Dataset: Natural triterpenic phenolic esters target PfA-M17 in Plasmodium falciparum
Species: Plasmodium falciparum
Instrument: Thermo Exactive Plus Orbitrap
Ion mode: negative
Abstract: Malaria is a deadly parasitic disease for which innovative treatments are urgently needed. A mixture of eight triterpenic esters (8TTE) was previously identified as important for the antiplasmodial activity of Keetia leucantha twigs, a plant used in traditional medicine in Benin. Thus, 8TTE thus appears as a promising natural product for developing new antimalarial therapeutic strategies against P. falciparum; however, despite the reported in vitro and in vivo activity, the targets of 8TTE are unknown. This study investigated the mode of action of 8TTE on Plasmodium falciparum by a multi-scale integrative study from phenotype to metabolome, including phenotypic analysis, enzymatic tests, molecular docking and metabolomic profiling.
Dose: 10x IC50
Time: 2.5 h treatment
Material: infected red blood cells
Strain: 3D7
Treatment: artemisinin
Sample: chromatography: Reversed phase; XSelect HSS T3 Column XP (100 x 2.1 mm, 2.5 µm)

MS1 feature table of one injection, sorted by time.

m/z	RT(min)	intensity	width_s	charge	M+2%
219.086	11.20	1.4e6	25	-	-
209.058	11.22	1.8e6	12	-	-
295.092	11.22	6.7e5	5	1	-
228.196	11.23	8.0e5	19	1	-
214.176	11.23	4.9e5	13	-	-
131.034	11.25	5.0e5	6	-	-
459.118	11.25	4.9e5	6	1	-
213.037	11.26	5.8e5	8	-	-
218.139	11.27	3.9e6	5	-	-
128.951	11.27	6.4e5	4	-	-
373.306	11.29	1.0e6	15	-	-
237.090	11.29	9.6e5	11	1	-
171.066	11.29	5.4e5	10	1	-
229.011	11.29	5.1e5	10	-	-
113.024	11.29	4.8e5	6	-	-
254.175	11.29	4.6e5	11	1	-
172.900	11.30	3.3e6	2	-	-
516.217	11.30	4.9e5	6	2	-
259.021	11.31	1.7e6	2	-	-
172.900	11.33	4.5e6	3	1	101
339.038	11.33	4.0e6	10	1	-
199.001	11.33	1.6e6	5	-	-
117.055	11.33	1.3e6	9	1	-
635.121	11.33	9.4e5	6	1	7
390.285	11.33	7.2e5	27	-	-
114.092	11.33	6.2e5	14	-	-
415.033	11.33	4.6e5	9	-	-
216.907	11.33	4.2e5	5	1	94
158.025	11.34	4.3e6	11	1	-
130.944	11.34	1.9e6	8	-	-
429.368	11.34	5.3e5	15	1	-
214.175	11.34	4.7e5	19	-	-
277.201	11.34	4.7e5	26	-	-
166.974	11.34	4.6e5	5	-	-
116.928	11.35	3.3e6	7	-	-
294.254	11.35	1.5e6	6	1	-
160.935	11.35	4.8e5	6	-	-
195.032	11.36	1.9e6	3	-	-
276.198	11.37	3.4e6	26	-	-
321.075	11.37	1.6e6	5	1	5
